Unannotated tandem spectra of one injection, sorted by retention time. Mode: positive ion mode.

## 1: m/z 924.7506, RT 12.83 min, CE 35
m/e | 924.751 | 133.086 | 430.460 | 177.111 | 177.078 | 180.815 | 241.926 | 135.101 | 131.976
Intensity | 999 | 103 | 82 | 77 | 69 | 68 | 66 | 62 | 49

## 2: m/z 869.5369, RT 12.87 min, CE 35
m/e | 803.566 | 420.755 | 367.721 | 282.321 | 266.894 | 156.869 | 108.846 | 158.030 | 107.855 | 109.068
Intensity | 999 | 947 | 848 | 794 | 778 | 768 | 683 | 672 | 616 | 568

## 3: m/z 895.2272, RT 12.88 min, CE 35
m/e | 822.022 | 832.231 | 333.906 | 209.020 | 755.133 | 368.832 | 462.932 | 198.873 | 191.946 | 156.946 | 185.127 | 123.152
Intensity | 999 | 875 | 862 | 856 | 765 | 724 | 714 | 640 | 619 | 576 | 575 | 523

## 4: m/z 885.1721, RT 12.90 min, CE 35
m/e | 535.510 | 626.521 | 603.536 | 270.018 | 241.210 | 307.232 | 342.313 | 352.785 | 147.100 | 110.080 | 110.136 | 96.099 | 95.086
Intensity | 999 | 629 | 493 | 401 | 384 | 383 | 355 | 348 | 323 | 249 | 237 | 211 | 200

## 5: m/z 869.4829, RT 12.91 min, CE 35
m/e | 323.663 | 589.216 | 207.769 | 480.031 | 209.149 | 644.781 | 180.188 | 97.932
Intensity | 999 | 953 | 857 | 840 | 834 | 788 | 667 | 550

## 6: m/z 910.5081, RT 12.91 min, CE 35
m/e | 133.086 | 177.112 | 627.523 | 561.524 | 462.540 | 466.254 | 615.025 | 247.090 | 193.031 | 184.159 | 221.806 | 262.960 | 144.937 | 95.085 | 95.960
Intensity | 999 | 762 | 697 | 670 | 639 | 615 | 608 | 590 | 512 | 506 | 483 | 482 | 472 | 360 | 310

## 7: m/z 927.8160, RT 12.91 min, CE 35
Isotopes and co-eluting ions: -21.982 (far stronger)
m/e | 606.553 | 603.536 | 629.553 | 627.536 | 813.938 | 95.085 | 191.033 | 301.745 | 249.035 | 407.381 | 447.141 | 454.223 | 186.023 | 206.256 | 169.096 | 131.164 | 116.965 | 94.005
Intensity | 999 | 793 | 699 | 548 | 478 | 437 | 410 | 407 | 396 | 381 | 380 | 362 | 346 | 344 | 294 | 259 | 241 | 191

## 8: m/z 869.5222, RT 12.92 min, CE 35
m/e | 453.500 | 756.504 | 416.157 | 165.901 | 756.632 | 244.728 | 237.099 | 260.228 | 138.818 | 185.075 | 159.014 | 98.137
Intensity | 999 | 778 | 714 | 683 | 681 | 667 | 646 | 636 | 617 | 580 | 541 | 418

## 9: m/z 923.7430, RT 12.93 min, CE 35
m/e | 923.748 | 855.742 | 133.086 | 177.112 | 221.138 | 293.862 | 542.440 | 309.192 | 198.188 | 199.193 | 142.949 | 157.020 | 97.122
Intensity | 999 | 577 | 255 | 157 | 74 | 73 | 61 | 60 | 52 | 51 | 49 | 46 | 33

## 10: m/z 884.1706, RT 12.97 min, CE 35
m/e | 626.523 | 601.511 | 627.526 | 578.523 | 600.505 | 579.527 | 599.500 | 605.545 | 604.540 | 625.519 | 537.525 | 577.520 | 567.766 | 220.972 | 788.660 | 382.144 | 590.139 | 553.780 | 96.089 | 95.086 | 248.180 | 121.101
Intensity | 999 | 930 | 715 | 680 | 598 | 589 | 562 | 490 | 433 | 409 | 384 | 340 | 340 | 328 | 322 | 310 | 310 | 303 | 298 | 292 | 267 | 254

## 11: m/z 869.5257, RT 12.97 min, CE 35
m/e | 349.271 | 801.388 | 395.047 | 630.288 | 689.772 | 348.779 | 291.883 | 128.020 | 122.135 | 146.982 | 107.130 | 96.113
Intensity | 999 | 975 | 876 | 871 | 808 | 804 | 766 | 649 | 604 | 601 | 467 | 456

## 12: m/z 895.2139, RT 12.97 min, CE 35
m/e | 355.973 | 314.953 | 576.366 | 376.715 | 146.819 | 128.989 | 103.895 | 93.975
Intensity | 999 | 978 | 895 | 875 | 666 | 630 | 517 | 458

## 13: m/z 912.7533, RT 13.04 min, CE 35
m/e | 912.753 | 564.544 | 565.546 | 613.547 | 612.547 | 227.817 | 820.877 | 319.062 | 277.217 | 284.751 | 354.832 | 164.123 | 318.675 | 112.031 | 102.856
Intensity | 999 | 552 | 546 | 316 | 270 | 268 | 263 | 247 | 242 | 232 | 230 | 224 | 219 | 147 | 126

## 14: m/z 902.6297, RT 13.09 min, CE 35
m/e | 603.535 | 601.520 | 220.959 | 494.006 | 587.134 | 253.825 | 431.672 | 285.357 | 473.072 | 226.938 | 398.236 | 263.191 | 152.878 | 146.056 | 131.161 | 95.086 | 124.926 | 101.046 | 118.036 | 115.923
Intensity | 999 | 216 | 145 | 136 | 127 | 114 | 109 | 107 | 106 | 106 | 106 | 99 | 84 | 84 | 82 | 82 | 75 | 70 | 67 | 66

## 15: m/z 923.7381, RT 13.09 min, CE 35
m/e | 133.086 | 382.391 | 381.085 | 203.195 | 209.250 | 216.803 | 162.836 | 142.997 | 168.812 | 153.159 | 145.967 | 131.098 | 116.884 | 99.102
Intensity | 999 | 839 | 799 | 782 | 719 | 701 | 650 | 635 | 630 | 610 | 605 | 564 | 500 | 495

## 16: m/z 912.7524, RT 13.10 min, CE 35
m/e | 912.751 | 601.521 | 706.305 | 716.864 | 667.021 | 783.718 | 277.217 | 641.664 | 643.780 | 716.094 | 710.488 | 241.779 | 187.192 | 211.967 | 199.162 | 120.862 | 93.031
Intensity | 999 | 565 | 274 | 255 | 247 | 238 | 234 | 231 | 229 | 224 | 221 | 195 | 194 | 188 | 162 | 154 | 118

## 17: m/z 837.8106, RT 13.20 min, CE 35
m/e | 538.519 | 539.532 | 540.537 | 801.612 | 793.820 | 564.542 | 566.550 | 394.243 | 406.104 | 564.970 | 208.869 | 334.287 | 359.419 | 167.033 | 185.110 | 167.041
Intensity | 999 | 779 | 738 | 652 | 618 | 611 | 600 | 525 | 516 | 514 | 507 | 476 | 466 | 447 | 404 | 395

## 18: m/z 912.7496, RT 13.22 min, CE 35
m/e | 655.560 | 654.553 | 912.753 | 615.574 | 751.007 | 292.246 | 169.167 | 133.832 | 170.042 | 95.086 | 125.042
Intensity | 999 | 596 | 548 | 437 | 307 | 298 | 297 | 243 | 233 | 233 | 185

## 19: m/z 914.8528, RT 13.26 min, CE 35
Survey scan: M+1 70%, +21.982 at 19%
m/e | 615.498 | 264.269 | 617.556 | 601.520 | 614.623 | 370.371 | 531.015 | 620.691 | 805.330 | 177.831 | 118.050 | 95.086
Intensity | 999 | 879 | 580 | 579 | 451 | 427 | 381 | 379 | 379 | 326 | 275 | 269

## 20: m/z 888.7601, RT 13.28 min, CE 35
m/e | 603.529 | 590.560 | 591.569 | 575.501 | 601.521 | 577.520 | 539.968 | 133.086 | 542.813 | 329.276 | 512.713 | 161.812 | 95.085 | 242.864 | 150.186 | 93.880
Intensity | 999 | 980 | 955 | 801 | 707 | 678 | 625 | 602 | 556 | 548 | 521 | 514 | 506 | 478 | 472 | 299

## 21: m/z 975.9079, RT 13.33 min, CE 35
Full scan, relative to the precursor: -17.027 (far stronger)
m/e | 570.849 | 802.017 | 660.799 | 541.750 | 178.799 | 183.171 | 296.714 | 158.902 | 360.408 | 154.067 | 120.017
Intensity | 999 | 953 | 936 | 933 | 890 | 886 | 877 | 864 | 765 | 741 | 716

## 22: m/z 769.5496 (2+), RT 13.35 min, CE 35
m/e | 173.459 | 133.086 | 177.112 | 221.139 | 761.036 | 341.342 | 769.543 | 1146.656 | 1498.815 | 989.252 | 221.358 | 239.694 | 715.248 | 923.894 | 904.336 | 1130.743 | 276.588 | 183.419 | 327.764 | 153.776 | 136.047
Intensity | 999 | 524 | 277 | 100 | 83 | 83 | 80 | 69 | 65 | 64 | 62 | 60 | 58 | 56 | 56 | 55 | 55 | 52 | 51 | 45 | 40

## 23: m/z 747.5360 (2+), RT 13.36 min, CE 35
m/e | 173.458 | 133.086 | 177.113 | 173.467 | 749.040 | 548.338 | 178.116 | 731.547 | 1243.818 | 983.244 | 235.617 | 753.410 | 194.707 | 398.899 | 134.089 | 265.867 | 221.139 | 304.640 | 422.285 | 131.070 | 222.141 | 157.467 | 141.643 | 207.282 | 167.542 | 270.080 | 152.084 | 135.138
Intensity | 999 | 689 | 256 | 244 | 147 | 116 | 115 | 103 | 100 | 98 | 97 | 93 | 91 | 85 | 84 | 83 | 81 | 81 | 80 | 78 | 77 | 77 | 76 | 75 | 71 | 70 | 65 | 56

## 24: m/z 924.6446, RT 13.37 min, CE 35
m/e | 133.086 | 864.401 | 165.039 | 339.177 | 352.033 | 374.651 | 166.089 | 109.843 | 123.159 | 116.868
Intensity | 999 | 967 | 852 | 837 | 820 | 780 | 679 | 583 | 561 | 533

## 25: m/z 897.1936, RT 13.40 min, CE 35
m/e | 599.505 | 531.029 | 671.345 | 614.151 | 294.036 | 284.707 | 497.350 | 188.875 | 162.826 | 147.156 | 95.086
Intensity | 999 | 760 | 750 | 721 | 711 | 697 | 689 | 645 | 571 | 528 | 429

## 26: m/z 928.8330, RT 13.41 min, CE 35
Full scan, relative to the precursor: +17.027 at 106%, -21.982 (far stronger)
m/e | 629.552 | 631.567 | 601.520 | 603.538 | 95.086 | 917.831 | 158.076 | 179.013 | 163.005 | 164.931 | 170.206 | 104.098
Intensity | 999 | 414 | 295 | 263 | 193 | 163 | 153 | 145 | 132 | 131 | 129 | 94

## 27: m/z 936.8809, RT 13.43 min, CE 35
m/e | 727.455 | 104.092 | 422.761 | 255.118 | 405.278 | 95.086 | 120.888 | 104.089 | 98.855
Intensity | 999 | 987 | 871 | 852 | 840 | 662 | 651 | 616 | 535

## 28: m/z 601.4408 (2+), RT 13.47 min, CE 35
m/e | 173.465 | 133.086 | 147.356 | 173.455 | 603.537 | 177.112 | 147.366 | 134.090 | 147.346 | 653.562 | 147.376 | 565.470 | 489.687 | 147.336 | 336.417 | 147.385 | 186.705 | 179.489 | 138.387 | 116.650 | 163.714 | 147.328 | 147.318 | 117.061
Intensity | 999 | 900 | 775 | 621 | 529 | 527 | 456 | 328 | 302 | 272 | 257 | 247 | 225 | 215 | 207 | 202 | 195 | 188 | 178 | 173 | 169 | 159 | 151 | 149

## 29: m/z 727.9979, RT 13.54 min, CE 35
m/e | 89.060 | 133.087 | 650.752 | 288.012 | 357.209 | 123.902 | 102.916 | 562.641 | 379.454 | 548.259 | 384.051 | 387.131 | 87.091 | 106.076 | 148.948
Intensity | 999 | 743 | 593 | 541 | 502 | 495 | 470 | 463 | 463 | 456 | 442 | 442 | 440 | 415 | 386

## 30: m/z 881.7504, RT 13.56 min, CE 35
m/e | 881.756 | 349.318 | 163.024 | 231.227 | 133.957 | 122.917 | 117.974 | 111.848 | 101.981
Intensity | 999 | 80 | 71 | 71 | 69 | 69 | 57 | 52 | 49

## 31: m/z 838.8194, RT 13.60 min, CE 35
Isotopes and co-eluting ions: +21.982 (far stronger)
m/e | 564.543 | 565.549 | 565.512 | 551.504 | 538.527 | 670.938 | 376.179 | 806.054 | 220.208 | 381.018 | 392.778 | 356.354 | 147.167 | 92.001 | 91.990
Intensity | 999 | 752 | 475 | 376 | 373 | 312 | 309 | 305 | 304 | 282 | 282 | 262 | 233 | 134 | 124

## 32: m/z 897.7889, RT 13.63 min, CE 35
m/e | 897.789 | 783.337 | 737.816 | 335.039 | 455.916 | 196.080 | 190.972 | 98.911 | 99.116 | 99.907
Intensity | 999 | 40 | 39 | 38 | 37 | 33 | 30 | 24 | 22 | 21

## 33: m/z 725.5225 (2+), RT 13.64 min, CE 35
m/e | 173.464 | 133.086 | 173.455 | 177.112 | 875.274 | 221.139 | 1121.705 | 177.614 | 358.565 | 456.227 | 1354.126 | 203.311 | 167.296 | 295.719 | 214.699 | 199.627 | 210.353 | 152.501 | 153.653
Intensity | 999 | 807 | 538 | 299 | 158 | 156 | 135 | 134 | 131 | 124 | 123 | 112 | 110 | 103 | 99 | 98 | 97 | 92 | 90

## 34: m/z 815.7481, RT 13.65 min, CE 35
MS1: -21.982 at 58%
m/e | 815.748 | 184.074 | 807.750 | 786.628 | 255.766 | 749.984 | 757.659 | 248.308 | 89.060 | 87.044
Intensity | 999 | 97 | 62 | 62 | 61 | 58 | 53 | 51 | 32 | 27

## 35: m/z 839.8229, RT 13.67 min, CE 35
m/e | 566.552 | 565.550 | 564.546 | 539.530 | 538.529 | 540.535 | 753.867 | 673.055 | 411.198 | 611.485 | 460.911 | 163.091 | 220.256 | 175.039 | 161.021 | 106.959 | 98.013
Intensity | 999 | 827 | 769 | 607 | 509 | 458 | 404 | 349 | 324 | 323 | 298 | 284 | 275 | 272 | 238 | 218 | 158

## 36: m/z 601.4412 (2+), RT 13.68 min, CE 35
m/e | 173.459 | 133.086 | 147.355 | 417.261 | 147.336 | 252.269 | 147.367 | 585.447 | 147.375 | 177.113 | 894.265 | 147.345 | 1060.124 | 698.080 | 1044.756 | 531.880 | 543.535 | 525.053 | 191.842 | 229.248 | 216.963 | 223.579 | 247.320 | 147.385 | 147.291 | 147.318 | 147.326 | 116.662 | 110.962
Intensity | 999 | 631 | 503 | 300 | 234 | 226 | 217 | 200 | 186 | 176 | 166 | 165 | 165 | 164 | 157 | 153 | 153 | 145 | 141 | 141 | 134 | 133 | 128 | 120 | 120 | 115 | 111 | 88 | 83

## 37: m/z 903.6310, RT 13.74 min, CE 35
m/e | 604.539 | 603.535 | 606.546 | 450.021 | 196.988 | 512.310 | 121.101 | 109.101 | 161.151 | 130.893 | 95.086 | 109.872
Intensity | 999 | 433 | 58 | 53 | 52 | 52 | 49 | 47 | 41 | 35 | 33 | 31

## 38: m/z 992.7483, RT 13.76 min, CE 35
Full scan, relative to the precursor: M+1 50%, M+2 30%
m/e | 357.212 | 616.390 | 214.074 | 260.064 | 332.093 | 163.800 | 223.016 | 144.066 | 121.079 | 108.070 | 109.982
Intensity | 999 | 983 | 956 | 925 | 890 | 861 | 817 | 747 | 647 | 598 | 574

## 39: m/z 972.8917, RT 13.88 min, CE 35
m/e | 673.613 | 854.722 | 662.475 | 849.238 | 286.131 | 152.858 | 191.857 | 148.136 | 143.996
Intensity | 999 | 874 | 824 | 803 | 792 | 669 | 659 | 609 | 575

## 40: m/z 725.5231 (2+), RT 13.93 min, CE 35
m/e | 133.086 | 173.460 | 177.113 | 221.139 | 199.126 | 1213.875 | 178.116 | 1169.849 | 385.369 | 397.244 | 134.089 | 1125.829 | 341.341 | 283.177 | 1257.909 | 1413.174 | 243.151 | 284.178 | 900.092 | 1049.651 | 570.503 | 506.702 | 211.397 | 829.514 | 1103.427 | 353.220 | 473.747 | 240.146 | 221.641 | 182.046 | 189.749 | 206.835 | 258.556 | 198.917 | 201.718 | 219.720
Intensity | 999 | 946 | 421 | 233 | 185 | 179 | 147 | 143 | 129 | 109 | 105 | 100 | 98 | 84 | 83 | 81 | 79 | 76 | 74 | 72 | 72 | 71 | 69 | 68 | 67 | 66 | 66 | 62 | 61 | 61 | 61 | 60 | 59 | 59 | 57 | 56

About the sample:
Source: Homo sapiens
Acquired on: Obitrap ID-X Tribrid
Decomposition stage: Fresh
Method: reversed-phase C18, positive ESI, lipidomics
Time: 2-10 days (fresh, pre-placement)
Clinical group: deceased body donor
Material: tibial bone
Dataset: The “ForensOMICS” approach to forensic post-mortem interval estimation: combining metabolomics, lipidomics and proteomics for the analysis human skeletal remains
